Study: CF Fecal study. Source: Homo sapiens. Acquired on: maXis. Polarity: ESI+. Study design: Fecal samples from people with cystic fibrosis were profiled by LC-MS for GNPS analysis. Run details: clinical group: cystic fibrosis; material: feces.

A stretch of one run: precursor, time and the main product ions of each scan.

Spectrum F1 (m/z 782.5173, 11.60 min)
'184.0729' '999'; '185.0736' '85'; '210.2198' '108'; '211.2270' '82'; '238.2538' '109'; '256.2692' '102'; '264.2690' '249'; '266.2817' '51'; '282.2757' '54'; '286.0711' '88'; '339.2761' '65'; '452.2375' '180'; '480.2607' '65'; '604.5930' '54'; '723.4991' '78'; '779.5479' '99'; '780.5593' '55'; '782.5167' '246'

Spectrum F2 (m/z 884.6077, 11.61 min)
'557.5335' '40'; '884.6052' '999'

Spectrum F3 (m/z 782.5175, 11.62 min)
'124.9971' '71'; '166.0971' '57'; '184.0734' '999'; '185.0746' '91'; '210.2211' '140'; '211.2250' '47'; '238.2505' '50'; '264.2697' '103'; '286.0756' '43'; '480.2636' '47'; '764.5009' '60'; '766.6500' '55'; '779.5739' '68'; '780.5806' '61'; '782.5144' '126'

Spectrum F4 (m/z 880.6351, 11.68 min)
'254.2465' '32'; '254.2822' '31'; '264.2660' '22'; '266.2843' '115'; '267.2865' '32'; '272.2589' '116'; '273.2610' '33'; '284.2948' '210'; '285.2954' '35'; '302.3022' '20'; '305.9813' '19'; '520.5094' '92'; '538.5195' '559'; '539.5215' '231'; '539.6039' '19'; '540.5258' '31'; '556.5297' '999'; '557.5317' '428'; '558.5344' '82'; '718.5880' '48'; '719.5829' '18'; '880.6359' '34'

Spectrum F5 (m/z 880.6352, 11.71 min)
'254.2475' '68'; '254.2851' '39'; '255.2511' '41'; '266.2853' '168'; '267.2864' '94'; '272.2592' '234'; '273.2574' '41'; '284.2955' '323'; '285.2998' '52'; '302.3028' '37'; '313.2680' '35'; '520.5082' '104'; '521.5085' '76'; '538.5192' '936'; '539.5200' '257'; '540.5304' '39'; '556.5308' '999'; '557.5315' '453'; '558.5331' '138'; '718.5825' '78'; '719.5927' '53'; '880.6366' '131'

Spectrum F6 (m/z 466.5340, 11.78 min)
'242.2858' '100'; '466.5343' '999'

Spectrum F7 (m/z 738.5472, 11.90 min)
'184.0756' '35'; '389.2684' '24'; '454.2992' '22'; '455.2946' '45'; '484.3225' '45'; '512.3214' '25'; '576.4877' '21'; '702.4303' '19'; '734.5215' '31'; '735.4494' '33'; '735.5265' '56'; '738.5481' '999'

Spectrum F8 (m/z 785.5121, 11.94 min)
'145.0866' '39'; '157.1227' '57'; '184.0730' '999'; '203.1248' '161'; '261.1682' '45'; '264.2695' '58'; '316.2000' '52'; '345.2232' '40'; '359.1981' '60'; '604.6004' '39'; '783.0308' '153'; '783.5300' '223'; '785.5079' '233'

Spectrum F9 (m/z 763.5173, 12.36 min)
'101.0716' '999'; '102.0755' '68'; '157.1218' '46'; '177.1143' '93'; '184.0760' '141'; '331.2183' '85'; '759.5745' '68'

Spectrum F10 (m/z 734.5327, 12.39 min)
'184.0773' '124'; '264.2678' '61'; '265.2625' '51'; '282.2816' '62'; '339.2742' '69'; '357.2758' '122'; '380.3134' '61'; '415.2975' '82'; '454.2904' '176'; '476.2778' '117'; '554.5204' '74'; '572.5265' '160'; '716.5226' '79'; '731.4865' '51'; '732.5383' '98'; '734.5321' '999'

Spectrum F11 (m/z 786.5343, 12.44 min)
'122.0710' '65'; '123.0921' '78'; '124.0864' '999'; '125.0838' '157'; '184.0738' '201'; '495.2728' '42'; '663.4579' '77'

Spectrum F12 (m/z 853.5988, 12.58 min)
'149.0949' '63'; '307.2634' '77'; '308.2663' '40'; '313.2701' '134'; '332.2861' '92'; '515.3166' '198'; '851.5322' '55'; '853.5974' '999'

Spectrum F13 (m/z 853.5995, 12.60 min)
'187.1437' '66'; '193.1188' '71'; '239.2335' '58'; '249.1152' '51'; '307.2629' '179'; '308.2655' '57'; '313.2748' '75'; '314.2794' '41'; '332.2866' '41'; '479.2708' '41'; '515.3179' '196'; '516.3216' '70'; '539.3204' '43'; '557.4264' '72'; '851.5292' '52'; '853.6003' '999'

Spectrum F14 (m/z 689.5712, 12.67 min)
'229.1931' '17'; '282.2795' '10'; '283.2615' '13'; '298.2783' '22'; '305.2456' '28'; '313.2724' '13'; '319.2603' '21'; '320.2645' '15'; '331.2885' '11'; '393.2988' '224'; '394.3021' '50'; '601.5182' '97'; '602.5235' '29'; '687.4476' '19'; '689.5710' '999'

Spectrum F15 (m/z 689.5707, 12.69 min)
'285.2696' '11'; '305.2451' '25'; '313.2751' '34'; '319.2591' '20'; '393.2970' '182'; '394.3001' '59'; '395.3023' '15'; '601.5156' '89'; '602.5225' '31'; '603.5221' '16'; '686.5085' '14'; '687.5109' '18'; '689.5688' '999'

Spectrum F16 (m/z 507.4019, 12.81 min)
'240.2671' '198'; '254.2830' '229'; '256.2924' '154'; '268.2987' '219'; '282.3120' '236'; '286.3115' '161'; '504.4975' '247'; '505.5233' '224'; '507.3994' '999'

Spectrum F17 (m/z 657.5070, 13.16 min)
'134.1060' '57'; '246.2230' '38'; '321.2411' '80'; '337.2776' '49'; '357.2804' '50'; '377.2643' '54'; '590.4716' '37'; '592.5307' '169'; '593.5380' '36'; '655.4907' '61'; '657.5048' '999'

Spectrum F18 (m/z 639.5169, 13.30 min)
'95.0834' '28'; '115.0375' '34'; '121.1021' '50'; '175.1496' '54'; '177.1671' '51'; '353.2642' '60'; '355.2633' '45'; '357.2834' '92'; '358.2823' '28'; '563.3812' '29'; '636.4503' '43'; '636.6284' '67'; '637.4760' '82'; '639.5161' '999'

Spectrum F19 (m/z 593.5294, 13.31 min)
'297.2735' '259'; '327.3330' '116'; '590.4733' '693'; '591.4788' '197'; '593.5294' '999'

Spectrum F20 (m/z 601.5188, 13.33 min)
'319.2548' '47'; '601.5171' '999'

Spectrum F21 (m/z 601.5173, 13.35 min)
'600.4897' '29'; '601.5174' '999'

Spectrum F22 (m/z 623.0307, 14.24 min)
'191.9573' '130'; '247.9409' '184'; '263.9493' '176'; '291.9398' '162'; '331.9510' '251'; '333.9459' '163'; '351.9608' '254'; '393.9659' '342'; '395.9628' '234'; '413.9758' '186'; '415.9753' '124'; '455.9964' '154'; '475.9955' '186'; '477.9879' '321'; '478.9863' '121'; '540.0009' '559'; '558.0208' '269'; '623.0345' '999'

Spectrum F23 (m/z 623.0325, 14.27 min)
'125.9892' '291'; '287.9482' '182'; '292.9216' '211'; '310.9384' '178'; '329.9607' '242'; '331.9501' '145'; '413.9844' '178'; '415.9781' '256'; '455.9904' '457'; '457.9768' '154'; '475.9930' '438'; '477.9936' '182'; '540.0046' '682'; '558.0079' '227'; '623.0254' '999'

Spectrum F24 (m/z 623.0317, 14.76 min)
'204.9710' '170'; '250.9168' '189'; '268.9270' '179'; '289.9366' '227'; '291.0024' '143'; '291.9337' '186'; '331.9545' '348'; '351.9620' '184'; '353.9516' '179'; '393.9710' '509'; '413.9844' '450'; '457.9872' '200'; '475.9918' '377'; '477.0067' '193'; '477.9843' '318'; '478.9853' '236'; '540.0060' '636'; '541.0110' '195'; '558.0197' '395'; '559.0356' '218'; '623.0338' '999'

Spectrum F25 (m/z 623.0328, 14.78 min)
'247.9377' '287'; '248.9162' '400'; '274.9310' '235'; '287.9536' '379'; '289.9502' '347'; '290.9285' '438'; '309.9514' '487'; '331.9555' '610'; '333.9717' '336'; '351.9532' '410'; '393.9688' '354'; '413.9773' '438'; '415.9694' '298'; '455.9918' '372'; '475.9956' '645'; '477.9833' '382'; '540.0042' '996'; '558.0201' '803'; '623.0292' '999'
